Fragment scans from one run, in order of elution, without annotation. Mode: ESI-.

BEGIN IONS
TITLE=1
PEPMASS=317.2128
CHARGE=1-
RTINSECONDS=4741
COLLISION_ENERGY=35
299.243 100
301.238 3
END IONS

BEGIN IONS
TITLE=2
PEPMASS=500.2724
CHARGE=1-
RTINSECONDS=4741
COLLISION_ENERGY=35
214.030 2
303.325 100
446.115 3
454.396 4
462.051 4
464.326 6
482.236 2
END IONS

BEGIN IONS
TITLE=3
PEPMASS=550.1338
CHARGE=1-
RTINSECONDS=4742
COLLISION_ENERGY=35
201.781 5
219.865 68
254.277 5
454.205 100
460.134 6
482.015 5
512.117 4
514.255 43
531.327 5
532.201 9
END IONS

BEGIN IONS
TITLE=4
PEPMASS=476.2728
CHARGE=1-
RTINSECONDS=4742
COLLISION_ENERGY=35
214.110 2
279.285 100
280.306 64
432.976 2
458.789 2
END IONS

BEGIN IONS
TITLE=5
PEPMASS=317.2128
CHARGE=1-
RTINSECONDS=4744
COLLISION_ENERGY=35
299.259 100
301.381 2
END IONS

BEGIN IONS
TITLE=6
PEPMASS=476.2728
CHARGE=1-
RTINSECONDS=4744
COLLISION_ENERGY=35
214.177 2
279.246 100
280.281 75
END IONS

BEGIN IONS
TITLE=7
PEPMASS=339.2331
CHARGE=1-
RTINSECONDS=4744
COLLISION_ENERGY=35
182.911 23
225.063 2
271.316 3
295.290 4
321.301 100
323.223 16
END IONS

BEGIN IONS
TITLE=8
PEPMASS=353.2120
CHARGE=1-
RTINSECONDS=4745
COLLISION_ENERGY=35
157.133 4
243.097 3
259.271 20
277.138 4
309.191 5
315.990 4
317.349 7
319.882 3
335.268 100
337.268 35
END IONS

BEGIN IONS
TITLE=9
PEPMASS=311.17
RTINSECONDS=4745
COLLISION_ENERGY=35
182.981 84
184.076 14
197.176 8
198.088 5
239.229 4
267.147 30
268.029 3
273.106 4
283.208 5
293.321 100
END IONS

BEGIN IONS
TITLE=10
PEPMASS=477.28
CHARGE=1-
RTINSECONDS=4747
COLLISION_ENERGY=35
279.271 100
END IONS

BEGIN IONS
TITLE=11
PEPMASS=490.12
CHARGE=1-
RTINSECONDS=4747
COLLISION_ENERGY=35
454.190 100
END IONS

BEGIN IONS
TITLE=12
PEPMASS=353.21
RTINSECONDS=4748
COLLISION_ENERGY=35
183.105 3
223.075 2
257.263 2
259.185 9
295.302 3
318.052 3
335.321 100
337.300 24
END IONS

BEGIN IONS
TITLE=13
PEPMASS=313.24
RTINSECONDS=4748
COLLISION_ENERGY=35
171.143 13
183.117 13
185.051 13
199.096 8
201.076 19
251.293 21
267.143 8
269.226 38
277.272 13
295.324 100
END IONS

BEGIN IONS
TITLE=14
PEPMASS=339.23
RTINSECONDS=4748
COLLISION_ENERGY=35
183.015 28
197.037 2
199.181 2
225.134 2
282.037 2
291.039 4
293.292 2
303.013 4
321.257 100
323.349 15
END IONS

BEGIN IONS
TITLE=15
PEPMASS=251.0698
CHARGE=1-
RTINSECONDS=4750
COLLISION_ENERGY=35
169.175 52
193.049 27
194.026 59
195.019 40
207.042 87
209.176 100
214.946 66
222.254 55
223.138 58
233.002 69
END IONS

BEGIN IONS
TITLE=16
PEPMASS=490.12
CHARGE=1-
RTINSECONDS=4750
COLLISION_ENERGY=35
443.206 4
446.779 2
452.109 6
454.225 100
END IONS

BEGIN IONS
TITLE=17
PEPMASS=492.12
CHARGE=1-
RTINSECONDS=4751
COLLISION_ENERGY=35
446.263 4
449.671 2
454.254 65
455.525 38
456.327 100
457.344 2
473.138 5
477.064 6
END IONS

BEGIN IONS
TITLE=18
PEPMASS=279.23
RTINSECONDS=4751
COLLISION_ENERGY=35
138.937 8
162.903 8
235.014 16
235.837 20
243.013 20
243.959 100
251.192 14
259.236 13
261.165 85
261.947 66
END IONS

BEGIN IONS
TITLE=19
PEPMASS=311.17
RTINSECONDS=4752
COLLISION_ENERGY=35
182.974 100
183.971 16
197.029 8
212.035 12
247.237 8
249.285 12
253.274 14
267.190 13
274.927 7
293.336 65
END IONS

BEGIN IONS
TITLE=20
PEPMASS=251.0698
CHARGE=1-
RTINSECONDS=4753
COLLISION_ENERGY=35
193.132 13
194.171 41
195.085 19
206.085 14
207.175 51
209.185 70
214.974 100
222.123 12
223.139 76
233.115 39
END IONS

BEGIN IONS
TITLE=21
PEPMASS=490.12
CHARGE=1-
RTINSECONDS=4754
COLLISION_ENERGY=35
401.242 2
444.217 4
445.964 2
452.243 3
454.210 100
455.182 3
END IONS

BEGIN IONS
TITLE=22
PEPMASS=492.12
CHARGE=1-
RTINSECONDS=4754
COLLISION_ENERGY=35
398.302 2
446.350 3
454.273 55
455.267 22
456.344 100
465.139 3
END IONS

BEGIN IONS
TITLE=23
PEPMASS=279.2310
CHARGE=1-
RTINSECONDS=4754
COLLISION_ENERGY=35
191.101 3
221.041 2
234.957 2
237.290 5
241.952 2
243.921 100
261.213 59
262.080 11
263.157 5
END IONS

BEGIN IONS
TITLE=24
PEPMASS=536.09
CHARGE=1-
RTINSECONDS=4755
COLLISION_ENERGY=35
280.012 12
476.334 18
478.357 7
482.194 6
490.541 9
498.185 21
500.043 100
516.098 7
517.012 6
517.717 7
END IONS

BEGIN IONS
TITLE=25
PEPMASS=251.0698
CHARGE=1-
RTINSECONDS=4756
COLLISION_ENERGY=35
95.012 22
194.182 32
206.130 21
207.080 48
208.096 22
214.858 100
215.907 18
222.095 31
223.078 73
233.088 26
END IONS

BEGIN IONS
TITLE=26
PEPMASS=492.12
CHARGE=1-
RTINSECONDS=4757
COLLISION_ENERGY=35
373.137 3
445.315 4
454.181 42
455.365 24
456.211 100
473.450 6
474.435 3
END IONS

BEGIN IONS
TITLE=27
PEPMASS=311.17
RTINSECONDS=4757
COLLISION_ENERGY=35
183.010 86
184.017 21
197.113 14
247.307 7
249.304 13
251.240 4
265.116 6
267.297 18
283.018 8
293.285 100
END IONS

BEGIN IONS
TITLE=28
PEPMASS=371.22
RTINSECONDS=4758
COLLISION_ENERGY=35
172.885 2
285.058 4
309.306 3
313.349 3
325.323 6
327.130 9
335.324 5
341.254 2
353.209 100
355.424 6
END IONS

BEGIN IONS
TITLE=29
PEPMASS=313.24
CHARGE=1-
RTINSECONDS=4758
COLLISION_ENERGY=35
184.923 8
197.182 6
201.063 11
218.987 4
251.263 26
267.254 11
269.120 24
277.150 7
295.273 100
297.285 12
END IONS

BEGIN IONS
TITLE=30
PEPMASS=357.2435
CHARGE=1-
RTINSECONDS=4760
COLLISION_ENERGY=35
215.124 3
271.200 3
285.245 4
297.253 3
313.312 3
321.138 3
323.257 8
339.328 100
341.266 14
END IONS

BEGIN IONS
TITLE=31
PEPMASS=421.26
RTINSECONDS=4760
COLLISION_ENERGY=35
306.159 31
325.378 13
341.113 20
357.310 79
374.861 25
377.333 28
379.060 13
384.367 15
403.261 100
404.128 13
END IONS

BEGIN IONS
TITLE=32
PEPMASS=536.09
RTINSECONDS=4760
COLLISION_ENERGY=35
166.893 6
321.124 6
404.257 7
446.412 10
476.310 7
489.987 7
491.128 7
498.360 19
500.109 100
518.094 11
END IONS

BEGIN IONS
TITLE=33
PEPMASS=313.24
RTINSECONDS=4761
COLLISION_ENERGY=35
184.978 8
197.139 7
251.265 29
253.234 10
265.235 6
267.138 14
277.214 8
293.316 14
295.353 100
297.217 7
END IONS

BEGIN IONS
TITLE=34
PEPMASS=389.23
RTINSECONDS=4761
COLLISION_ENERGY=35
157.066 25
171.205 19
199.203 29
219.086 41
303.368 100
316.204 14
343.262 18
345.368 19
353.286 18
370.860 38
END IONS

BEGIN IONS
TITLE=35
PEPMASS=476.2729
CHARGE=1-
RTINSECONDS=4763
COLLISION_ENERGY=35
279.327 100
END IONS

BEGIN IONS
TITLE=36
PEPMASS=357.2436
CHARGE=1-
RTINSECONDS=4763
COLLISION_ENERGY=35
257.051 3
263.277 2
285.276 2
313.266 3
323.269 10
338.750 7
339.370 100
341.301 17
END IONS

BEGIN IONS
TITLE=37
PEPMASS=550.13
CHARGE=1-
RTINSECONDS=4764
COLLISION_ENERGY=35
201.863 11
219.913 59
279.877 5
400.201 7
454.295 100
476.299 10
514.176 33
521.206 9
531.456 7
532.365 7
END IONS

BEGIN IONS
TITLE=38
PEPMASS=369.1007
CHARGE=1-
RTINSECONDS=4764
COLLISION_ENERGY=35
300.721 3
323.235 100
325.231 6
325.974 2
339.313 3
350.798 13
351.436 25
END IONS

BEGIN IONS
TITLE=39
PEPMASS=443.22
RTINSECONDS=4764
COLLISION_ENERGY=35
259.058 24
310.989 24
355.194 29
385.126 27
397.123 57
401.257 33
406.268 40
407.251 42
408.126 80
425.121 100
END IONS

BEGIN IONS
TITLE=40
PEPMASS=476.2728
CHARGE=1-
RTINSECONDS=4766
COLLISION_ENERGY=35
279.321 100
440.228 2
457.950 2
END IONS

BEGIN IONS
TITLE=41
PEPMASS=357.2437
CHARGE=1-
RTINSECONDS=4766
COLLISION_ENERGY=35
243.129 3
257.023 3
271.142 4
285.050 5
287.262 2
311.238 3
320.938 3
323.348 9
339.307 100
341.242 16
END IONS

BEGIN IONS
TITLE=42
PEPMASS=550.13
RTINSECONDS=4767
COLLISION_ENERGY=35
201.863 22
219.843 100
326.996 5
454.332 99
462.197 6
478.174 10
492.424 5
511.991 14
514.239 74
516.031 10
END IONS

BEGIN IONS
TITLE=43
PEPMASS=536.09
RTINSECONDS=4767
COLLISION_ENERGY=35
258.180 4
279.857 7
446.146 9
448.249 4
458.278 6
488.503 5
490.175 4
498.203 18
500.110 100
517.436 6
END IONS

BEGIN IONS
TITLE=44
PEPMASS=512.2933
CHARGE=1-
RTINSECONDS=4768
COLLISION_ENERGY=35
363.774 3
452.417 100
476.248 11
494.389 5
END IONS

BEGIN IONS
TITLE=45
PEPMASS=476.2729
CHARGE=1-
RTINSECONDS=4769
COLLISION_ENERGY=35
214.130 4
279.232 100
457.900 3
END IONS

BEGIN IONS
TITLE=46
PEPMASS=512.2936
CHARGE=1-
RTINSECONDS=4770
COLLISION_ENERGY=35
431.052 2
452.409 100
468.115 2
475.398 2
476.287 5
494.195 3
END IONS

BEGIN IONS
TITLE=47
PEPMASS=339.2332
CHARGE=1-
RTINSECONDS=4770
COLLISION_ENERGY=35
183.003 18
184.035 5
225.118 2
295.312 5
303.246 2
321.274 100
323.263 15
END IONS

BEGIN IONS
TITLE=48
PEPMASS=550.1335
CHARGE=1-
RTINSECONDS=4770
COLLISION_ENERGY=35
201.777 7
219.892 74
337.886 3
454.303 100
476.154 3
492.372 4
496.302 5
514.217 28
532.108 12
540.880 4
END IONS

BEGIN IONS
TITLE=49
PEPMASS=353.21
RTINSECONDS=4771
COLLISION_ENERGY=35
259.267 20
283.322 3
309.053 3
314.977 2
318.034 3
335.220 100
337.294 15
338.377 3
END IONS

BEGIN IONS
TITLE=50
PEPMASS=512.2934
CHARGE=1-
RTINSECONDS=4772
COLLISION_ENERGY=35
452.393 100
494.364 2
END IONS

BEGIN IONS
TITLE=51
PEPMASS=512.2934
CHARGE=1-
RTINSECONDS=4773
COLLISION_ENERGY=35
305.901 2
433.331 2
453.294 100
477.316 4
478.147 13
495.115 4
496.140 3
497.188 3
END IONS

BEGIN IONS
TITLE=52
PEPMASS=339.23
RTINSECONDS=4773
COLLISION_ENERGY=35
183.037 21
183.939 4
198.081 2
239.041 3
277.149 4
295.293 8
309.092 3
321.257 100
322.111 4
323.297 12
END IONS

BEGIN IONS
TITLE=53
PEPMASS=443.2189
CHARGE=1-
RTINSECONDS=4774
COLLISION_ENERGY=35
337.290 24
339.229 33
345.105 20
353.080 100
387.394 44
389.190 31
397.141 33
407.124 70
408.192 21
425.502 51
END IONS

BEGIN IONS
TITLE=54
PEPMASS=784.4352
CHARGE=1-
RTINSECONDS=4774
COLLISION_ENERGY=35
439.419 11
454.196 100
454.865 4
691.953 2
728.970 5
731.327 3
738.282 4
748.367 18
765.820 4
END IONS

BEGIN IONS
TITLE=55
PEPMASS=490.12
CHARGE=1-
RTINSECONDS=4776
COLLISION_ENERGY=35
443.307 2
454.157 100
455.030 5
472.359 2
END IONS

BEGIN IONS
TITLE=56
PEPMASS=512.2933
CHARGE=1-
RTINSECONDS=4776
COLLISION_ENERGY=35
428.937 2
433.504 2
445.728 2
453.363 100
461.397 3
467.490 3
469.156 3
477.192 2
478.341 6
495.515 7
END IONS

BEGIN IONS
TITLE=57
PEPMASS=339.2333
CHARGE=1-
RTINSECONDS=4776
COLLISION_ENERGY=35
169.882 3
183.132 24
197.047 2
204.109 2
277.331 2
295.282 10
303.058 3
321.248 100
323.292 12
END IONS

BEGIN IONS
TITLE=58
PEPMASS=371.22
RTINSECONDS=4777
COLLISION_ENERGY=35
201.160 2
285.293 2
287.298 2
325.219 6
327.001 3
335.295 7
353.314 100
355.163 6
END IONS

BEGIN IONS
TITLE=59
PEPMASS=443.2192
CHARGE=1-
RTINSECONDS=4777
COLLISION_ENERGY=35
283.138 34
295.355 37
337.382 40
355.330 44
383.140 35
387.433 73
401.144 100
407.332 81
411.321 43
425.373 79
END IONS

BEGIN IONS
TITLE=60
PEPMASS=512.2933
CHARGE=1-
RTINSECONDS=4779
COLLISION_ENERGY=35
452.155 15
453.428 100
467.069 3
467.691 3
469.914 2
477.070 3
478.226 4
491.065 3
495.046 2
END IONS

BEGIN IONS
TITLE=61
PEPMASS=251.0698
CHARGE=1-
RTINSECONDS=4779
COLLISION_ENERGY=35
166.991 9
183.169 19
190.930 16
195.219 27
207.115 64
208.153 16
209.036 28
214.835 100
223.118 38
233.177 23
END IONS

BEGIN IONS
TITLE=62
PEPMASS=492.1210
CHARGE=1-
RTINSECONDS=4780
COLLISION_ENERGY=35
445.270 4
454.179 41
455.400 17
456.238 100
473.400 4
END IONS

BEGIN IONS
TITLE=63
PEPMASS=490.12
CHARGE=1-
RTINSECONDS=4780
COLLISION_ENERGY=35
454.188 100
END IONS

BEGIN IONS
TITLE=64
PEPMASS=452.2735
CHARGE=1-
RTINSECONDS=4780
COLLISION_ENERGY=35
224.148 4
227.255 100
241.913 4
415.390 3
434.240 2
434.915 4
END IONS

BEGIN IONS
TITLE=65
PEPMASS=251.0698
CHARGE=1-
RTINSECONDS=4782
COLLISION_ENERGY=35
96.974 16
160.875 24
195.187 19
207.114 35
208.025 45
209.154 57
214.852 54
221.976 18
223.070 100
233.180 61
END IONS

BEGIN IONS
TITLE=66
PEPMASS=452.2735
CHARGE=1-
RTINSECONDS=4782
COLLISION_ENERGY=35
227.187 100
242.289 2
416.373 2
END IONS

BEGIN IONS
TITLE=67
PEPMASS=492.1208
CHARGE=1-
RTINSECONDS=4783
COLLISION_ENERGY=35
454.166 40
455.261 21
456.209 100
END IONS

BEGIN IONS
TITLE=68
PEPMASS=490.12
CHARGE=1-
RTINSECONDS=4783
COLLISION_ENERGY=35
454.236 100
END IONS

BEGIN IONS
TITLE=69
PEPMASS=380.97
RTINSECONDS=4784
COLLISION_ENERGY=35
218.976 17
231.207 43
269.000 23
313.043 49
321.113 31
336.335 25
337.165 46
345.176 26
361.123 27
362.849 100
END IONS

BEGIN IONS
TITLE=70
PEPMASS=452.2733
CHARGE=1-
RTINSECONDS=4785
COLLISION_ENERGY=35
224.191 3
227.280 100
241.947 2
417.427 2
END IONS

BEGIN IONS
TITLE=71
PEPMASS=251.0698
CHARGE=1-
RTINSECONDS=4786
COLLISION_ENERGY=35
193.209 22
195.027 16
206.140 33
207.152 62
209.210 34
214.998 56
222.103 11
223.208 100
232.253 21
233.133 35
END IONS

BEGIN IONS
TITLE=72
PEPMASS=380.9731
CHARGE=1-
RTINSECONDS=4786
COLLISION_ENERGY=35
119.064 66
157.124 29
169.220 72
212.019 43
231.032 100
335.227 64
341.161 21
345.072 52
352.189 24
363.301 46
END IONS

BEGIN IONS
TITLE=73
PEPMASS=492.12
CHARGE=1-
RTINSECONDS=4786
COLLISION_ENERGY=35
445.532 7
454.266 49
455.447 24
456.300 100
457.403 4
473.945 3
END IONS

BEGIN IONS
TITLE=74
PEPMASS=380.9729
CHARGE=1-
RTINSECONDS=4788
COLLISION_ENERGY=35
197.063 25
230.993 31
255.319 15
287.760 15
312.040 13
321.368 13
337.263 28
343.197 13
345.091 21
363.135 100
END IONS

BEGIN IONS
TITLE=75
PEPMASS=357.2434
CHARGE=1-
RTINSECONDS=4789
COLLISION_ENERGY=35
226.990 2
243.105 3
285.291 2
297.278 2
299.372 3
311.075 4
313.366 5
323.149 6
339.290 100
341.193 12
END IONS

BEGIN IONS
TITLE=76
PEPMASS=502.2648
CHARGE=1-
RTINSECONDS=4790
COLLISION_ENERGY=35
452.378 100
455.899 4
466.313 6
484.108 3
485.273 2
END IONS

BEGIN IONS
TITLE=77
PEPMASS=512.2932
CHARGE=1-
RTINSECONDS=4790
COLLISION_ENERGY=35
452.359 11
453.677 18
454.445 100
462.340 3
470.374 6
476.333 7
477.895 6
478.524 7
496.284 16
499.188 3
END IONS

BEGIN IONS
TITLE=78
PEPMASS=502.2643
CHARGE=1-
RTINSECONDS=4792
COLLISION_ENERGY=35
448.305 4
452.445 100
466.259 4
485.186 3
END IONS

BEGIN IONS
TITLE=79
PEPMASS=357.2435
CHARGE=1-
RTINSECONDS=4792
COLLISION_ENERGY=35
257.108 2
271.122 3
285.294 4
299.314 4
323.275 9
339.276 100
341.360 15
END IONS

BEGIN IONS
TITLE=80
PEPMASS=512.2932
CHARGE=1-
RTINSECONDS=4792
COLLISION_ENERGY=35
373.223 2
452.509 5
454.319 100
478.204 22
479.210 3
495.381 3
496.257 11
499.132 4
END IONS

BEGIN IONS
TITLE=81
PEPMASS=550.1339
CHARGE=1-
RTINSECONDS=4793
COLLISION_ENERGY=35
201.870 12
219.914 65
454.280 100
463.203 3
493.150 6
504.304 4
514.182 38
532.061 7
532.961 6
535.496 6
END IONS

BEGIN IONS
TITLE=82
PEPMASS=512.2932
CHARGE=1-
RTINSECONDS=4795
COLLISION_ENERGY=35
452.333 100
END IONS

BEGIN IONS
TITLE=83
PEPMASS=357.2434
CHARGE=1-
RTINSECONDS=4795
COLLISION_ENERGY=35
201.110 2
243.125 4
259.178 2
299.352 3
311.092 4
313.269 3
315.333 3
323.327 14
339.280 100
341.341 18
END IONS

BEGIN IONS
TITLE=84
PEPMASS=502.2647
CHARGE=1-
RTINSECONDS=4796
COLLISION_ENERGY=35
304.272 3
452.388 100
456.159 3
466.050 9
484.253 6
END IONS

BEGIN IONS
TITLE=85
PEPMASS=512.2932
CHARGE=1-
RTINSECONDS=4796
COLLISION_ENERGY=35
438.494 4
452.351 19
453.282 17
454.320 100
477.777 4
478.407 30
479.172 5
480.732 3
496.278 30
505.113 6
END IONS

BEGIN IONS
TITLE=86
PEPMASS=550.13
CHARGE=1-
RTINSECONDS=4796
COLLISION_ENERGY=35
201.870 23
219.821 46
314.206 6
365.894 3
387.321 4
454.267 100
514.243 34
522.885 4
527.938 3
532.186 10
END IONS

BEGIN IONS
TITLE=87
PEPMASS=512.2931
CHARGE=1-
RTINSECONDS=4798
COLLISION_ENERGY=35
452.355 100
END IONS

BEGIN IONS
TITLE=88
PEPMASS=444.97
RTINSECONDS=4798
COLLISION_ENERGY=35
353.158 2
381.002 100
388.375 2
390.430 2
400.961 3
406.923 3
427.281 3
END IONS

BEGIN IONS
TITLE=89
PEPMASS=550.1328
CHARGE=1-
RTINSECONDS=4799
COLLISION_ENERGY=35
201.834 11
219.884 100
258.007 7
314.148 8
454.288 73
496.339 7
503.552 10
514.227 57
523.111 6
531.628 8
END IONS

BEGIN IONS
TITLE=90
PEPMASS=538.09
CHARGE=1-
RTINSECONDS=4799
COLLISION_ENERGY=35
238.795 9
296.199 8
421.345 7
436.088 9
446.072 10
449.511 10
484.245 9
500.044 69
502.139 100
519.474 10
END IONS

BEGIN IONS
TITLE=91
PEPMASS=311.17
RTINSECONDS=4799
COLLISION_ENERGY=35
170.004 6
183.042 100
184.095 12
197.192 13
198.083 6
239.261 9
249.280 10
267.198 24
269.275 6
293.207 90
END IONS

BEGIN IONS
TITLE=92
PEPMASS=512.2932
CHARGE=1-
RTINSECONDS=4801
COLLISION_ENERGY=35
452.316 100
END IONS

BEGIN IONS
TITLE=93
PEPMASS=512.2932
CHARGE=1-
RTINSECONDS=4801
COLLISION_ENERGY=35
452.327 18
453.418 100
END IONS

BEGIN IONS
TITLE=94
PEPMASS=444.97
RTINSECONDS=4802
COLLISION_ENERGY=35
381.157 100
399.065 3
408.276 2
427.241 6
END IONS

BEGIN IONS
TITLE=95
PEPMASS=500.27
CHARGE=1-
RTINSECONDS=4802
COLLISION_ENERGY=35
196.100 3
243.915 2
259.302 9
303.377 100
446.079 5
454.272 6
462.258 3
464.153 13
481.665 3
482.391 2
END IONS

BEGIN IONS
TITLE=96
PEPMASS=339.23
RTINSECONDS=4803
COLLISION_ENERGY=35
170.051 3
182.986 19
197.019 2
243.937 2
271.173 3
275.329 2
276.755 3
295.237 8
321.279 100
323.373 14
END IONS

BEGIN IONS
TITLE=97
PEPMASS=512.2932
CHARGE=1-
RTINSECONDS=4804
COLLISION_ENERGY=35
452.487 17
453.406 100
END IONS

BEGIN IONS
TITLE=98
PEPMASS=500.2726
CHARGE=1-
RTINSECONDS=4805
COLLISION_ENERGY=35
196.073 3
303.340 100
445.952 3
454.182 3
464.252 6
481.977 2
END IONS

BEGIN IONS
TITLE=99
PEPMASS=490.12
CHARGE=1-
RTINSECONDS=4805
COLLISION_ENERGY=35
454.218 100
471.891 3
472.522 2
END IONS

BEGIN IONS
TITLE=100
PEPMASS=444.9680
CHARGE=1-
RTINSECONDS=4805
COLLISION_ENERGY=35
381.034 100
399.207 2
408.105 2
426.219 4
END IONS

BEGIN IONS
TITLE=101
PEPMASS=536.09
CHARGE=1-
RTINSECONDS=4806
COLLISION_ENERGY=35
326.852 13
446.228 30
475.536 10
481.961 11
494.334 9
497.517 13
498.397 25
499.862 100
513.076 15
518.056 16
END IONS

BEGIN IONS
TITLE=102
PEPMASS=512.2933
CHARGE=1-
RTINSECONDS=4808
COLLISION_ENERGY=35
452.434 13
453.396 100
477.978 3
495.089 2
END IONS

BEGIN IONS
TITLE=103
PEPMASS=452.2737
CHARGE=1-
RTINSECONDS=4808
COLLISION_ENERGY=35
224.118 4
227.170 100
241.960 3
434.163 3
END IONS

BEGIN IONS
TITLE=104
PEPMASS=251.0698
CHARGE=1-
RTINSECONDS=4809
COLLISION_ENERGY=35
97.042 17
160.865 28
175.132 22
195.153 100
205.130 29
207.189 97
208.150 84
209.219 71
214.944 88
233.237 57
END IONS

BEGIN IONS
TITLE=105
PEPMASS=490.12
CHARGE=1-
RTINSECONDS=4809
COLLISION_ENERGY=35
239.175 2
452.230 3
454.226 100
END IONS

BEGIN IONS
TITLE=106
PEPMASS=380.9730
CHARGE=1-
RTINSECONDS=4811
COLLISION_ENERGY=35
118.970 100
168.942 99
230.993 89
282.134 13
331.159 31
335.180 39
337.398 33
339.098 13
363.322 56
364.098 11
END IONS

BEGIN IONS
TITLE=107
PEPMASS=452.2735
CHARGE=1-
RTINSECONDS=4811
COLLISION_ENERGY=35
224.102 4
227.176 100
242.005 2
415.496 2
END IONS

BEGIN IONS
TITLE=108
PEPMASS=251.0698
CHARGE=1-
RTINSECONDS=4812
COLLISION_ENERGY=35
156.842 12
160.836 17
179.000 10
183.066 11
193.074 11
195.091 18
204.816 11
214.874 100
223.122 38
232.963 17
END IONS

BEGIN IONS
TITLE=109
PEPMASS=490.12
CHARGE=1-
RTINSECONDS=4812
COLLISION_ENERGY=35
452.222 3
454.235 100
END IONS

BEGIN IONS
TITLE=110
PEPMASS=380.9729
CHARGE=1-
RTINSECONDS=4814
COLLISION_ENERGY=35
118.947 85
168.908 100
181.048 21
230.959 63
253.008 16
337.378 31
344.065 13
345.075 35
362.187 27
363.255 44
END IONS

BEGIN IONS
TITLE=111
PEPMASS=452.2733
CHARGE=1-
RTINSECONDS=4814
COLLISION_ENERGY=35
224.109 6
227.264 100
242.107 2
END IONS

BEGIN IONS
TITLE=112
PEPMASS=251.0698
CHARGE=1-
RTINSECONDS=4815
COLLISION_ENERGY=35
179.080 15
195.130 23
206.032 23
206.960 30
208.175 18
209.206 63
214.915 100
222.980 54
233.016 68
234.757 14
END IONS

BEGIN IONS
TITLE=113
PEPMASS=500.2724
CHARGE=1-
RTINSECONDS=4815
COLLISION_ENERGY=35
196.152 2
205.225 2
214.088 2
303.292 100
304.334 39
END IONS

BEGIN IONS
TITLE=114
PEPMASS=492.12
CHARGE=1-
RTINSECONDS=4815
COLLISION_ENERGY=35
408.125 2
418.334 2
446.076 4
454.199 58
455.414 26
456.298 100
457.449 3
474.267 4
END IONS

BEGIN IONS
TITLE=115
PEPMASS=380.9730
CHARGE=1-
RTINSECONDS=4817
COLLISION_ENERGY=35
119.060 58
168.952 65
231.020 100
241.244 20
337.130 27
337.972 18
344.051 24
345.137 19
363.304 44
372.143 31
END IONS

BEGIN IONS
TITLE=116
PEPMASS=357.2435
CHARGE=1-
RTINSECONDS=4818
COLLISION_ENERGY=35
229.185 3
283.264 3
285.355 4
297.076 7
299.369 3
310.839 3
313.151 4
323.268 13
339.265 100
341.305 16
END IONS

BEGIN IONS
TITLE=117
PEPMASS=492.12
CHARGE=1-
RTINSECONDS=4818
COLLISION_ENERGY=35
445.488 6
454.239 50
455.196 20
456.217 100
457.468 4
472.902 2
474.129 3
END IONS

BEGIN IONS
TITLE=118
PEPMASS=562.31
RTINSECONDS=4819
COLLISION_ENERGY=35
297.069 2
494.254 2
502.439 100
506.481 2
516.350 2
524.313 2
526.226 2
535.178 2
543.191 3
END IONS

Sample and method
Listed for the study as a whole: food metagenome, blank sample
Instrument: LTQ-FT (Thermo Fisher Scientific)
Sample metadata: organism: food metagenome; food: Liquid milk
Title: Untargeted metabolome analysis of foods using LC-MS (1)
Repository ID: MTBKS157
